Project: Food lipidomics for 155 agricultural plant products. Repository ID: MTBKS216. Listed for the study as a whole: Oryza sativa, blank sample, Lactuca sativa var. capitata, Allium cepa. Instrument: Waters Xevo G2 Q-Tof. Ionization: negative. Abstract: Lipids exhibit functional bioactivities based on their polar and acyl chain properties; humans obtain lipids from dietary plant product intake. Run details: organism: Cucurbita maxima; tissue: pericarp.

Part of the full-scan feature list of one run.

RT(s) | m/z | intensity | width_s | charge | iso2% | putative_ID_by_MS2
12 | 206.9688 | 8.6e2 | 2 | - | - |
13 | 404.1082 | 1.2e3 | 8 | - | - |
13 | 379.0831 | 9.2e2 | 1 | - | - |
15 | 341.1104 | 2.4e4 | 7 | 1 | - |
15 | 447.1520 | 6.6e3 | 6 | - | - |
15 | 179.0573 | 6.5e3 | 7 | - | - |
15 | 769.2233 | 3.0e3 | 7 | 1 | - |
15 | 161.0461 | 2.4e3 | 5 | - | - |
15 | 431.1899 | 1.3e3 | 7 | - | - |
15 | 133.0497 | 9.2e2 | 6 | - | - |
16 | 623.1635 | 2.1e4 | 6 | 1 | - | C28H31O16-
16 | 461.1680 | 7.0e3 | 6 | - | - |
16 | 142.9987 | 5.6e3 | 5 | - | - |
16 | 112.9883 | 3.6e3 | 6 | - | - |
16 | 387.1166 | 3.0e3 | 7 | - | - |
16 | 101.0250 | 2.7e3 | 6 | - | - |
16 | 593.1545 | 2.3e3 | 6 | 1 | - |
18 | 367.1066 | 7.5e3 | 5 | - | - |
18 | 173.0100 | 7.0e3 | 6 | - | - |
18 | 147.0659 | 1.6e3 | 5 | - | - |
18 | 347.0271 | 8.3e2 | 5 | - | - |
20 | 433.2082 | 2.8e3 | 7 | - | - |
20 | 423.1787 | 9.8e2 | 6 | - | - |
20 | 180.8404 | 1.2e3 | 5 | - | - |
22 | 210.9508 | 1.0e3 | 3 | - | - |
24 | 180.9240 | 2.0e3 | 3 | - | - |
24 | 182.9221 | 1.4e3 | 3 | - | - |
24 | 134.8650 | 1.3e3 | 3 | - | - |
24 | 234.7622 | 8.6e2 | 2 | - | - |
24 | 132.8682 | 1.5e3 | 3 | - | - |
24 | 146.9382 | 7.5e2 | 2 | - | - |
25 | 232.7668 | 8.6e2 | 3 | - | - |
26 | 176.8452 | 1.0e3 | 5 | - | - |
29 | 176.8430 | 1.1e3 | 7 | - | - |
34 | 109.0393 | 8.1e2 | 2 | - | - |
34 | 180.8404 | 8.3e2 | 7 | - | - |
37 | 176.8407 | 1.0e3 | 3 | - | - |
40 | 187.8599 | 1.0e3 | 3 | - | - |
41 | 180.9244 | 8.2e2 | 7 | - | - |
45 | 293.1762 | 9.1e2 | 4 | - | - |
48 | 210.9494 | 9.0e2 | 2 | - | - |
48 | 180.9228 | 9.6e2 | 3 | - | - |
52 | 210.9522 | 1.1e3 | 4 | - | - |
54 | 109.0397 | 8.4e2 | 3 | - | - |
61 | 141.8670 | 8.7e2 | 2 | - | - |
61 | 210.9499 | 7.9e2 | 2 | - | - |
65 | 180.9245 | 9.1e2 | 2 | - | - |
66 | 162.8402 | 1.2e3 | 3 | - | - |
68 | 187.8620 | 8.1e2 | 12 | - | - |
68 | 176.8445 | 1.3e3 | 21 | - | - |
70 | 160.8434 | 7.6e2 | 8 | - | - |
70 | 180.8405 | 1.5e3 | 3 | - | - |
72 | 293.2153 | 1.0e3 | 7 | - | - |
72 | 162.8409 | 7.7e2 | 9 | - | - |
74 | 176.8444 | 1.4e3 | 4 | - | - |
75 | 210.9481 | 8.0e2 | 3 | - | - |
81 | 187.8617 | 9.5e2 | 13 | - | - |
85 | 160.8420 | 8.7e2 | 16 | - | - |
85 | 320.7170 | 8.6e2 | 2 | - | - |
88 | 180.8404 | 1.1e3 | 11 | - | - |
89 | 559.3142 | 3.5e3 | 5 | 1 | - |
90 | 513.3098 | 1.1e3 | 3 | - | - |
90 | 325.1860 | 1.0e3 | 5 | 1 | - |
90 | 549.2854 | 8.6e2 | 5 | 1 | 38 |
91 | 162.8394 | 1.0e3 | 5 | - | - |
91 | 164.8331 | 8.2e2 | 1 | - | - |
94 | 180.8396 | 9.7e2 | 4 | - | - |
96 | 476.2768 | 1.0e3 | 3 | - | - |
97 | 180.8400 | 8.8e2 | 8 | - | - |
99 | 162.8380 | 8.9e2 | 2 | - | - |
99 | 160.8380 | 7.7e2 | 2 | - | - |
101 | 187.8607 | 8.1e2 | 11 | - | - |
103 | 176.8437 | 1.4e3 | 14 | - | - |
104 | 187.8625 | 9.2e2 | 1 | - | - |
107 | 485.2840 | 1.6e4 | 4 | 1 | 6 |
108 | 561.3329 | 1.7e3 | 5 | - | - |
108 | 611.2131 | 1.0e3 | 4 | - | - |
109 | 162.8388 | 8.9e2 | 8 | - | - |
109 | 612.2188 | 9.0e2 | 2 | - | - |
111 | 615.2329 | 7.9e2 | 2 | - | - |
111 | 615.2417 | 1.2e3 | 3 | 1 | - |
112 | 613.2321 | 3.0e3 | 4 | 1 | - |
112 | 180.8395 | 1.3e3 | 10 | - | - |
112 | 187.8610 | 9.0e2 | 3 | - | - |
113 | 540.3318 | 3.2e3 | 5 | 1 | - |
114 | 452.2790 | 6.4e3 | 4 | - | - |
115 | 178.8428 | 3.0e3 | 18 | - | - |
115 | 453.2875 | 1.4e3 | 3 | - | - |
115 | 176.8418 | 1.2e3 | 5 | - | - |
120 | 478.2936 | 8.2e2 | 4 | - | - |
123 | 162.8408 | 1.0e3 | 6 | - | - |
123 | 655.2044 | 7.5e2 | 3 | - | - |
124 | 567.3670 | 8.6e2 | 2 | - | - |
124 | 160.8436 | 1.1e3 | 6 | - | - |
125 | 187.8635 | 1.1e3 | 2 | - | - |
126 | 176.8469 | 1.1e3 | 3 | - | - |
128 | 550.3571 | 1.1e3 | 5 | - | - |
129 | 493.2951 | 3.2e3 | 4 | 1 | 5 |
129 | 600.3471 | 7.6e2 | 5 | 1 | 45 |
130 | 610.3747 | 1.5e4 | 5 | 1 | 7 |
134 | 669.4565 | 7.6e2 | 3 | - | - |
134 | 219.8493 | 9.6e2 | 2 | - | - |
139 | 669.4495 | 7.5e2 | 9 | - | - |
140 | 187.8633 | 7.6e2 | 4 | - | - |
141 | 180.8405 | 1.2e3 | 24 | - | - |
142 | 277.2183 | 3.6e3 | 3 | 1 | - |
144 | 178.8435 | 2.5e3 | 17 | - | - |
144 | 645.4195 | 1.3e3 | 4 | 1 | - |
145 | 645.4095 | 1.4e3 | 4 | - | - |
145 | 475.3332 | 1.9e3 | 2 | 1 | - |
150 | 669.4529 | 1.5e3 | 2 | - | - |
154 | 162.8402 | 1.0e3 | 7 | - | - |
155 | 109.0401 | 8.6e2 | 5 | - | - |
158 | 180.8409 | 1.3e3 | 16 | - | - |
160 | 279.2354 | 2.8e3 | 2 | 1 | - |
160 | 219.8492 | 7.6e2 | 3 | - | - |
161 | 195.8144 | 8.4e2 | 7 | - | - |
162 | 195.8113 | 9.5e2 | 5 | - | - |
163 | 176.8438 | 1.9e3 | 35 | - | - |
163 | 109.0407 | 8.4e2 | 14 | - | - |
166 | 669.4525 | 1.2e3 | 9 | - | - |
171 | 195.8133 | 8.6e2 | 5 | - | - |
173 | 180.8409 | 1.0e3 | 7 | - | - |
173 | 255.2338 | 2.1e3 | 3 | 1 | - |
173 | 197.8092 | 1.3e3 | 11 | - | - |
175 | 691.4318 | 9.7e2 | 3 | - | - |
176 | 160.8443 | 8.9e2 | 6 | - | - |
176 | 669.4521 | 1.3e3 | 3 | - | - |
177 | 851.5265 | 7.6e2 | 2 | - | - |
177 | 176.8459 | 1.5e3 | 1 | - | - |
178 | 281.2493 | 1.9e3 | 3 | 1 | - |
178 | 176.8444 | 1.6e3 | 8 | - | - |
180 | 197.8053 | 1.1e3 | 2 | - | - |
180 | 669.4500 | 1.6e3 | 13 | 1 | - |
180 | 671.4662 | 7.5e2 | 2 | - | - |
181 | 281.2538 | 7.7e2 | 2 | 1 | - |
185 | 858.5481 | 1.6e3 | 3 | 1 | 18 |
185 | 221.8467 | 9.5e2 | 3 | - | - |
186 | 109.0430 | 9.3e2 | 2 | - | - |
187 | 610.3948 | 7.7e2 | 3 | - | - |
187 | 197.8083 | 1.4e3 | 3 | - | - |
187 | 176.8463 | 1.2e3 | 13 | - | - |
187 | 180.8416 | 1.4e3 | 14 | - | - |
187 | 199.8048 | 8.1e2 | 6 | - | - |
188 | 619.4220 | 4.9e3 | 3 | 1 | - |
188 | 734.4770 | 7.9e2 | 2 | 1 | - |
188 | 609.3932 | 1.4e3 | 4 | - | - |
188 | 837.5313 | 9.6e2 | 3 | - | - |
188 | 838.5369 | 1.1e3 | 2 | 1 | - |
189 | 219.8487 | 7.8e2 | 4 | - | - |
191 | 195.8137 | 1.4e3 | 5 | - | - |
192 | 837.4806 | 2.4e4 | 3 | 1 | 20 |
192 | 607.4214 | 1.8e3 | 4 | 1 | - |
192 | 197.8105 | 1.4e3 | 5 | - | - |
193 | 834.5498 | 3.9e3 | 4 | 1 | - |
193 | 853.4815 | 3.8e3 | 2 | 1 | - |
195 | 619.4231 | 1.8e4 | 4 | 1 | - |
195 | 1295.6563 | 1.9e3 | 5 | 1 | 47 |
195 | 1305.6808 | 6.1e3 | 4 | 1 | 30 |
195 | 1259.6724 | 5.9e3 | 4 | 1 | 30 |
195 | 609.3930 | 4.9e3 | 4 | 1 | 39 |
195 | 1297.6332 | 1.1e3 | 5 | - | - |
196 | 636.4173 | 1.0e3 | 4 | - | - |
196 | 1357.6362 | 9.7e2 | 5 | 1 | - |
197 | 813.4823 | 3.3e3 | 3 | 1 | 18 |
198 | 736.4943 | 2.9e3 | 3 | 1 | - |
198 | 765.4713 | 1.3e3 | 4 | - | - |
198 | 691.4313 | 8.5e2 | 2 | 1 | - |
199 | 283.2665 | 1.8e3 | 3 | - | - |
199 | 1196.6008 | 7.8e2 | 6 | - | - |
200 | 621.4371 | 2.9e4 | 6 | 1 | 12 |
200 | 611.4091 | 4.5e3 | 6 | 1 | 62 |
200 | 176.8452 | 1.7e3 | 9 | - | - |
200 | 1157.6685 | 9.0e2 | 7 | - | - |
201 | 1143.6284 | 4.6e4 | 5 | 1 | 26 |
201 | 1097.6230 | 1.4e4 | 6 | 1 | 25 |
201 | 178.8444 | 3.7e3 | 11 | - | - |
201 | 1147.6361 | 9.3e2 | 6 | - | - |
201 | 1158.6568 | 8.9e2 | 4 | 1 | - |
203 | 840.5012 | 1.6e4 | 5 | - | - |
203 | 855.5010 | 4.4e3 | 5 | - | - |
203 | 1133.6008 | 2.7e3 | 8 | 1 | 45 |
203 | 842.5019 | 1.7e3 | 6 | - | - |
203 | 1195.5889 | 1.0e3 | 7 | - | - |
205 | 789.4878 | 7.5e2 | 7 | 1 | - |
206 | 1307.6977 | 7.3e3 | 3 | 1 | - |
206 | 1261.6926 | 6.5e3 | 4 | 1 | - |
206 | 1298.6710 | 1.3e3 | 4 | 1 | 46 |
206 | 180.8409 | 1.1e3 | 3 | - | - |
206 | 805.4901 | 9.4e2 | 5 | - | - |
206 | 1119.6329 | 3.6e3 | 3 | 1 | 24 |
206 | 955.5643 | 1.1e3 | 4 | - | - |
207 | 1073.6282 | 1.2e3 | 3 | - | - |
208 | 738.5117 | 3.7e3 | 3 | 1 | - |
208 | 705.4506 | 5.0e3 | 5 | 1 | - |
208 | 971.5492 | 2.5e3 | 6 | 1 | 42 |
208 | 998.5700 | 1.8e3 | 6 | 1 | 22 |
209 | 815.4987 | 1.4e5 | 6 | 1 | 21 |
209 | 981.5780 | 9.9e4 | 6 | 1 | 20 |
209 | 935.5732 | 1.6e4 | 6 | 1 | 19 |
209 | 995.5955 | 2.2e3 | 6 | 1 | - |
211 | 831.5031 | 5.4e4 | 8 | 1 | - | PI 34:3, C43H77O13P [M-H]-
213 | 1145.6479 | 2.1e4 | 8 | 1 | - |
213 | 1099.6392 | 5.9e3 | 9 | - | - |
215 | 957.5804 | 6.7e3 | 5 | - | - |
215 | 857.5195 | 4.3e3 | 7 | - | - |
215 | 793.4985 | 1.8e3 | 9 | - | - |
217 | 743.4885 | 8.5e4 | 5 | 1 | 12 |
217 | 822.5311 | 1.5e4 | 7 | 1 | 14 | PC 36:6, C44H76NO8P [M+HCOO]-
217 | 1489.9858 | 7.0e3 | 11 | - | - |
219 | 707.4678 | 1.1e4 | 11 | 1 | - | C40H68O8P-
220 | 817.5155 | 8.3e4 | 7 | - | - |
220 | 983.5954 | 8.2e4 | 6 | 1 | 21 |
220 | 1122.6588 | 2.3e3 | 7 | - | - |
222 | 833.5191 | 4.1e4 | 10 | 1 | - | PI 34:2, C43H79O13P [M-H]-
222 | 843.5318 | 1.0e4 | 11 | - | - |
222 | 798.5296 | 8.6e2 | 10 | - | - |
224 | 1147.6621 | 8.9e3 | 6 | - | - |
224 | 836.5197 | 6.2e3 | 8 | - | - |
224 | 812.4969 | 8.2e2 | 14 | - | - |
226 | 819.5276 | 1.5e5 | 8 | 1 | 17 |
226 | 1522.0384 | 2.8e3 | 10 | - | - |
226 | 1600.0789 | 9.2e2 | 10 | - | - |
229 | 745.5035 | 4.0e4 | 10 | 1 | 12 | PG 34:2, C40H75O10P [M-H]-
229 | 683.4656 | 2.6e4 | 8 | 1 | 14 | *OCC(COP(=O)(O)OC)O* with * = 2 chains, 34:3 in total, C38H69O8P [M-H]-
229 | 824.5462 | 1.5e4 | 8 | 1 | - | PC 36:5, C44H78NO8P [M+HCOO]-
229 | 766.5212 | 3.1e3 | 8 | - | - |
229 | 860.5411 | 2.5e3 | 8 | - | - |
229 | 1494.0235 | 1.0e3 | 6 | - | - |
230 | 959.5964 | 5.6e4 | 8 | 1 | 18 |
230 | 709.4819 | 8.2e3 | 12 | - | - |
230 | 913.5883 | 7.4e3 | 8 | - | - |
230 | 795.5224 | 5.3e3 | 14 | - | - |
230 | 1598.0630 | 2.1e3 | 10 | - | - |
230 | 915.5886 | 1.3e3 | 6 | - | - |
232 | 985.6116 | 4.6e4 | 6 | 1 | 21 |
232 | 697.4807 | 1.4e3 | 8 | - | - |
232 | 975.5917 | 1.4e3 | 12 | - | - |
232 | 1123.6692 | 1.0e3 | 6 | - | - |
234 | 836.5405 | 6.6e3 | 6 | - | - |
234 | 1149.6808 | 1.1e3 | 12 | - | - |
236 | 721.5032 | 4.1e4 | 6 | 1 | 14 | PG 32:0, C38H75O10P [M-H]-
236 | 800.5455 | 3.8e4 | 10 | 1 | 14 | PC 34:3, C42H78NO8P [M+HCOO]-
236 | 1444.0120 | 3.0e3 | 8 | - | - |
236 | 845.5464 | 2.2e3 | 10 | - | - |
238 | 712.4923 | 4.7e4 | 8 | 1 | - | PE 34:3, C39H72NO8P [M-H]-
238 | 823.5477 | 2.2e4 | 10 | - | - |
238 | 1489.0350 | 7.6e3 | 12 | 1 | - |
238 | 838.5339 | 3.2e3 | 8 | - | - |
238 | 775.5324 | 1.9e3 | 10 | - | - |
238 | 812.5182 | 1.9e3 | 10 | 1 | - |
238 | 1470.0312 | 8.6e2 | 8 | 1 | - |
240 | 747.5178 | 4.8e4 | 8 | 1 | 11 | PG 34:1, C40H77O10P [M-H]-
240 | 685.4807 | 2.2e4 | 8 | 1 | 9 | C38H70O8P-
240 | 826.5609 | 1.5e4 | 10 | 1 | 15 |
240 | 1434.0047 | 1.6e3 | 6 | - | - |
240 | 767.5287 | 9.7e2 | 18 | - | - |
240 | 1494.0497 | 8.3e2 | 8 | - | - |
242 | 961.6110 | 2.4e4 | 6 | 1 | - |
242 | 738.5064 | 1.1e4 | 8 | 1 | - | PE 36:4, C41H74NO8P [M-H]-
242 | 861.5495 | 3.0e3 | 8 | 1 | - |
244 | 688.4908 | 3.0e3 | 8 | - | - |
244 | 776.5472 | 2.0e3 | 6 | - | - |
244 | 979.5958 | 1.8e3 | 8 | - | - |
244 | 700.5017 | 8.7e2 | 10 | - | - |
246 | 987.6249 | 1.6e4 | 7 | 1 | 20 |
246 | 178.8426 | 3.3e3 | 7 | - | - |
246 | 941.6245 | 2.3e3 | 5 | - | - |
246 | 773.5332 | 1.3e3 | 5 | 1 | - |
246 | 1465.0453 | 8.1e2 | 8 | - | - |
248 | 797.5420 | 8.0e4 | 6 | 1 | 15 |
248 | 787.5129 | 8.6e3 | 6 | 1 | - |
248 | 815.5399 | 3.9e3 | 6 | 1 | - |
248 | 836.5596 | 1.6e3 | 11 | - | - |
248 | 1555.1043 | 1.4e3 | 4 | 1 | 58 |
248 | 790.5216 | 1.2e3 | 12 | - | - |
249 | 802.5602 | 2.9e4 | 10 | 1 | - |
249 | 661.4861 | 1.9e3 | 7 | - | - |
249 | 777.5584 | 1.2e3 | 15 | - | - |
251 | 823.5576 | 6.9e4 | 7 | 1 | - |
251 | 714.5083 | 4.7e4 | 7 | 1 | 10 | C39H73NO8P-
251 | 1493.0644 | 7.5e3 | 10 | 1 | 42 |
251 | 1467.0517 | 3.7e3 | 8 | 1 | - |
251 | 1430.0321 | 1.5e3 | 5 | - | - |
251 | 1473.0820 | 1.3e3 | 9 | - | - |
251 | 1472.0598 | 1.3e3 | 9 | - | - |
251 | 847.5609 | 1.2e3 | 14 | 1 | - |
251 | 1581.1161 | 1.1e3 | 13 | 1 | 48 |
251 | 805.5674 | 9.1e2 | 9 | - | - |
252 | 813.5333 | 5.1e3 | 7 | - | - |
252 | 840.5523 | 4.1e3 | 10 | 1 | - |
252 | 1466.0588 | 1.8e3 | 9 | - | - |
252 | 837.5685 | 1.7e3 | 15 | - | - |
255 | 687.4959 | 1.2e4 | 9 | 1 | 7 | *OCC(COP(=O)(O)OC)O* with * = 2 chains, 34:1 in total, C38H73O8P [M-H]-
255 | 774.5363 | 9.0e2 | 9 | - | - |
257 | 828.5744 | 1.4e4 | 12 | 1 | 15 |
257 | 740.5256 | 8.9e3 | 9 | 1 | 19 | C41H76NO8P [M-H]-
257 | 773.5448 | 2.9e3 | 9 | - | - |
258 | 749.5339 | 2.2e4 | 7 | 1 | 11 | C40H79O10P [M-H]-
258 | 713.5131 | 4.3e3 | 8 | - | - |
258 | 849.5743 | 2.8e3 | 9 | - | - |
258 | 180.8404 | 1.6e3 | 10 | - | - |
258 | 866.5740 | 1.5e3 | 8 | - | - |
260 | 178.8423 | 3.5e3 | 23 | - | - |
260 | 176.8437 | 2.7e3 | 8 | - | - |
260 | 811.5589 | 1.9e3 | 9 | - | - |
260 | 775.5470 | 1.3e3 | 8 | - | - |
262 | 816.5475 | 8.0e3 | 7 | 1 | 23 |
262 | 791.5310 | 4.9e3 | 7 | 1 | 14 |
262 | 443.3575 | 1.8e3 | 6 | - | - |
262 | 1469.0755 | 1.0e3 | 21 | - | - |
263 | 799.5586 | 7.3e4 | 6 | 1 | - |
263 | 989.6480 | 2.7e3 | 9 | 1 | - |
263 | 851.5196 | 1.5e3 | 6 | - | - |
263 | 814.5823 | 1.2e3 | 6 | - | - |
263 | 813.5612 | 9.3e2 | 12 | - | - |
265 | 989.6381 | 1.8e3 | 12 | 1 | - |
265 | 969.5075 | 8.6e2 | 17 | - | - |
268 | 951.5170 | 2.0e5 | 7 | 1 | 43 |
268 | 825.5763 | 2.7e4 | 7 | 1 | 15 |
268 | 717.5290 | 9.4e3 | 7 | - | - |
268 | 965.5333 | 5.3e3 | 6 | - | - |
268 | 990.5396 | 2.8e3 | 7 | - | - |
268 | 1498.1018 | 1.4e3 | 9 | 1 | - |
268 | 942.4899 | 9.2e2 | 9 | - | - |
269 | 804.5806 | 2.0e4 | 14 | 1 | 14 |
269 | 716.5254 | 1.1e4 | 11 | - | - | PE 34:1, C39H76NO8P [M-H]-
272 | 815.5489 | 4.0e3 | 10 | 1 | - |
272 | 842.5709 | 4.0e3 | 12 | 1 | - |
274 | 841.5663 | 8.8e2 | 6 | - | - |
275 | 830.5966 | 1.1e4 | 13 | 1 | 15 | PC 36:2, C44H84NO8P [M+HCOO]-
275 | 851.5898 | 1.4e3 | 6 | - | - |
275 | 813.5773 | 1.1e3 | 4 | - | - |
276 | 742.5428 | 5.1e3 | 9 | 1 | 17 |
278 | 768.5589 | 9.3e2 | 5 | 1 | - |
279 | 801.5764 | 1.5e4 | 4 | - | - |
279 | 791.5504 | 3.8e3 | 5 | 1 | - |
279 | 803.5794 | 3.5e3 | 4 | - | - |
279 | 853.5386 | 1.2e3 | 4 | - | - |
279 | 794.5523 | 1.1e3 | 11 | - | - |
280 | 581.5281 | 4.5e3 | 4 | 1 | - |
280 | 818.5730 | 2.6e3 | 10 | 1 | - |
280 | 715.5239 | 1.0e3 | 9 | - | - |
281 | 882.5488 | 8.1e2 | 11 | - | - |
282 | 951.5176 | 2.1e4 | 4 | 1 | 45 |
282 | 601.4851 | 9.4e2 | 6 | 1 | - |
282 | 991.5411 | 8.8e2 | 5 | - | - |
283 | 968.5072 | 1.3e3 | 6 | 1 | 33 |
283 | 856.6062 | 1.3e3 | 11 | - | - |
283 | 942.5027 | 1.0e3 | 7 | - | - |
283 | 941.4886 | 9.6e2 | 6 | - | - |
284 | 943.4897 | 9.1e2 | 5 | 1 | - |
285 | 197.8087 | 8.7e2 | 6 | - | - |
286 | 769.5631 | 8.4e2 | 3 | - | - |
287 | 844.5868 | 2.2e3 | 9 | 1 | - |
287 | 827.5921 | 1.1e4 | 8 | 1 | 18 |
287 | 817.5641 | 5.0e3 | 8 | 1 | 39 |
287 | 860.6496 | 3.0e3 | 4 | 1 | - |
287 | 879.5571 | 1.5e3 | 5 | - | - |
287 | 857.6203 | 7.9e2 | 14 | - | - |
288 | 850.6227 | 2.4e3 | 4 | 1 | 41 |
288 | 814.6446 | 1.4e3 | 4 | - | - |
288 | 768.5608 | 1.3e3 | 6 | - | - |
288 | 912.6141 | 1.0e3 | 3 | - | - |
289 | 877.6438 | 9.1e2 | 5 | 1 | - |
290 | 845.5803 | 1.1e3 | 2 | - | - |
290 | 853.6077 | 1.5e3 | 5 | 1 | - |
290 | 109.0399 | 8.9e2 | 10 | - | - |
290 | 805.5761 | 8.7e2 | 4 | - | - |
292 | 669.4548 | 1.8e3 | 12 | - | - |
292 | 195.8120 | 9.8e2 | 9 | - | - |
293 | 450.3512 | 1.8e3 | 4 | 1 | - |
293 | 840.5853 | 8.5e2 | 5 | - | - |
293 | 744.5576 | 2.0e3 | 5 | - | - |
293 | 805.5854 | 1.1e3 | 3 | 1 | - |
293 | 935.5254 | 1.3e3 | 5 | 1 | - |
293 | 180.8402 | 1.1e3 | 12 | - | - |
293 | 197.8084 | 1.1e3 | 6 | - | - |
294 | 745.5543 | 1.1e3 | 4 | - | - |
294 | 834.6032 | 8.0e2 | 2 | - | - |
294 | 802.5558 | 1.0e3 | 4 | - | - |
296 | 834.6170 | 1.1e3 | 4 | - | - |
296 | 770.5672 | 8.2e2 | 4 | - | - |
296 | 832.6108 | 4.6e3 | 10 | 1 | - |
296 | 545.4249 | 3.7e3 | 3 | 1 | 11 |
297 | 842.6242 | 9.8e2 | 2 | - | - |
297 | 768.5570 | 8.9e2 | 3 | 1 | - |
297 | 671.4724 | 1.1e3 | 4 | 1 | - |
297 | 767.5623 | 8.5e2 | 5 | - | - |
299 | 822.5831 | 1.1e3 | 6 | - | - |
299 | 782.5667 | 8.5e2 | 3 | - | - |
300 | 691.4405 | 1.0e3 | 3 | - | - |
300 | 874.6685 | 3.5e3 | 4 | - | - |
300 | 782.5810 | 1.5e3 | 2 | - | - |
300 | 891.6519 | 1.4e3 | 3 | 1 | 18 |
301 | 866.6399 | 1.6e3 | 4 | - | - |
301 | 828.6587 | 1.3e3 | 4 | - | - |
301 | 865.6418 | 1.7e3 | 4 | - | - |
301 | 926.6326 | 1.2e3 | 3 | - | - |
301 | 953.5336 | 1.2e3 | 6 | - | - |
